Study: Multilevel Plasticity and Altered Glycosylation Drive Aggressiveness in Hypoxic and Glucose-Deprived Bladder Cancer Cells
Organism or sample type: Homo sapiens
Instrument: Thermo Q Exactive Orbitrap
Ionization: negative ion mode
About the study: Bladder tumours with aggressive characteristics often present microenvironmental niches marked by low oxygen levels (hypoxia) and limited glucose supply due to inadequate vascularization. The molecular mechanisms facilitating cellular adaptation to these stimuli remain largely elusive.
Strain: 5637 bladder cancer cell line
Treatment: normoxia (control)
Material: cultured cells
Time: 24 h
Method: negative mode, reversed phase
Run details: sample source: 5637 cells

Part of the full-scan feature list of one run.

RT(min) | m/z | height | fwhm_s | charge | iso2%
14.36 | 269.8121 | 5.0e4 | 12 | - | -
14.39 | 196.8531 | 5.4e4 | 51 | - | -
14.39 | 180.0160 | 4.7e4 | 33 | - | -
14.41 | 146.0162 | 6.1e4 | 65 | - | -
14.41 | 449.2955 | 5.4e4 | 23 | - | -
14.41 | 273.0212 | 5.3e4 | 109 | - | -
14.43 | 146.9712 | 5.8e4 | 35 | - | -
14.43 | 183.0422 | 4.6e4 | 91 | - | -
14.43 | 748.5702 | 4.5e4 | 17 | - | -
14.43 | 182.9968 | 4.4e4 | 88 | - | -
14.45 | 311.2965 | 5.8e5 | 9 | 1 | -
14.45 | 187.0134 | 5.3e5 | 219 | - | -
14.45 | 460.7651 | 1.2e5 | 60 | - | -
14.45 | 463.2848 | 9.0e4 | 33 | - | -
14.45 | 832.6067 | 7.9e4 | 184 | - | -
14.45 | 133.0513 | 6.6e4 | 226 | - | -
14.45 | 504.7281 | 5.3e4 | 27 | - | -
14.45 | 194.8898 | 5.2e4 | 9 | - | -
14.45 | 766.5454 | 4.8e4 | 86 | - | -
14.48 | 806.5850 | 1.2e5 | 145 | - | -
14.48 | 859.5374 | 9.5e4 | 175 | - | -
14.48 | 268.0059 | 7.8e4 | 152 | - | -
14.48 | 141.9369 | 7.6e4 | 108 | - | -
14.48 | 103.0027 | 7.4e4 | 60 | - | -
14.48 | 136.9415 | 5.8e4 | 84 | - | -
14.48 | 246.8487 | 5.8e4 | 63 | - | -
14.48 | 294.1837 | 4.9e4 | 43 | - | -
14.48 | 152.9858 | 4.4e4 | 24 | - | -
14.50 | 87.0077 | 1.1e5 | 210 | - | -
14.50 | 116.9242 | 5.6e4 | 21 | - | -
14.50 | 473.7729 | 5.0e4 | 11 | - | -
14.50 | 170.0103 | 4.8e4 | 63 | - | -
14.50 | 913.5819 | 4.7e4 | 81 | - | -
14.52 | 158.8704 | 2.5e5 | 142 | - | -
14.52 | 188.0212 | 5.8e4 | 102 | - | -
14.52 | 523.3445 | 5.6e4 | 12 | - | -
14.54 | 353.3435 | 7.9e4 | 17 | - | -
14.54 | 175.0254 | 4.5e4 | 102 | - | -
14.56 | 337.3123 | 6.1e5 | 16 | 1 | -
14.56 | 461.7630 | 5.1e4 | 21 | - | -
14.56 | 158.9868 | 4.8e4 | 39 | - | -
14.59 | 146.9596 | 6.9e4 | 31 | - | -
14.61 | 805.5823 | 4.1e5 | 154 | - | -
14.61 | 146.0194 | 5.0e4 | 35 | - | -
14.65 | 109.0146 | 8.7e4 | 261 | - | -
14.65 | 146.9713 | 5.7e4 | 21 | - | -
14.65 | 356.9766 | 5.1e4 | 55 | - | -
14.68 | 162.8656 | 7.7e4 | 140 | - | -
14.68 | 156.9910 | 7.1e4 | 35 | - | -
14.68 | 101.9327 | 4.9e4 | 13 | - | -
14.70 | 128.9960 | 1.7e5 | 16 | - | -
14.70 | 127.0004 | 5.7e4 | 120 | - | -
14.72 | 727.5311 | 5.2e5 | 219 | - | -
14.72 | 701.5150 | 5.2e5 | 222 | 1 | -
14.72 | 831.5984 | 1.5e5 | 184 | - | -
14.72 | 84.0080 | 1.2e5 | 110 | - | -
14.72 | 836.5407 | 9.5e4 | 109 | - | -
14.74 | 269.8121 | 4.9e4 | 41 | - | -
14.76 | 116.9331 | 1.4e5 | 17 | - | -
14.76 | 154.9419 | 4.9e4 | 113 | - | -
14.79 | 146.9592 | 7.7e4 | 28 | - | -
14.81 | 128.9961 | 1.7e5 | 35 | - | -
14.83 | 778.5627 | 1.1e5 | 140 | - | -
14.83 | 377.2742 | 8.9e4 | 53 | - | -
14.83 | 173.0816 | 4.4e4 | 40 | - | -
14.85 | 142.0154 | 5.3e4 | 49 | - | -
14.88 | 163.0256 | 4.8e4 | 13 | - | -
14.90 | 363.3281 | 1.4e5 | 11 | 1 | -
14.90 | 729.5382 | 7.3e4 | 218 | - | -
14.90 | 748.5697 | 4.5e4 | 8 | - | -
14.92 | 111.0020 | 5.2e4 | 83 | - | -
14.94 | 906.6200 | 8.8e4 | 9 | - | -
14.94 | 923.6097 | 5.2e4 | 8 | - | -
14.96 | 728.5346 | 2.5e5 | 219 | - | -
14.96 | 116.9329 | 1.8e5 | 9 | - | -
14.96 | 463.3114 | 1.0e5 | 39 | - | -
14.96 | 156.9901 | 7.2e4 | 32 | - | -
14.96 | 807.5889 | 5.8e4 | 85 | - | -
14.96 | 150.0301 | 5.3e4 | 40 | - | -
14.96 | 187.0974 | 4.8e4 | 96 | - | -
14.99 | 909.5537 | 6.5e4 | 57 | - | -
14.99 | 671.4686 | 5.7e4 | 118 | - | -
14.99 | 116.9242 | 4.7e4 | 13 | - | -
15.01 | 857.5201 | 5.7e4 | 60 | - | -
15.01 | 212.0929 | 5.7e4 | 121 | - | -
15.03 | 173.0816 | 4.9e4 | 29 | - | -
15.05 | 116.9332 | 1.7e5 | 20 | - | -
15.05 | 267.8138 | 6.5e4 | 41 | - | -
15.05 | 269.2494 | 5.7e4 | 102 | - | -
15.08 | 381.3751 | 6.5e4 | 29 | - | -
15.10 | 568.4968 | 4.8e4 | 7 | - | -
15.12 | 586.4903 | 6.4e4 | 16 | - | -
15.12 | 467.3012 | 5.7e4 | 27 | - | -
15.12 | 201.9060 | 5.4e4 | 116 | - | -
15.14 | 135.0443 | 5.0e4 | 24 | - | -
15.17 | 146.9745 | 8.4e4 | 52 | - | -
15.17 | 281.8166 | 5.2e4 | 75 | - | -
15.19 | 585.4869 | 1.7e5 | 19 | - | -
15.19 | 558.4674 | 5.5e4 | 16 | - | -
15.19 | 152.0094 | 4.9e4 | 37 | - | -
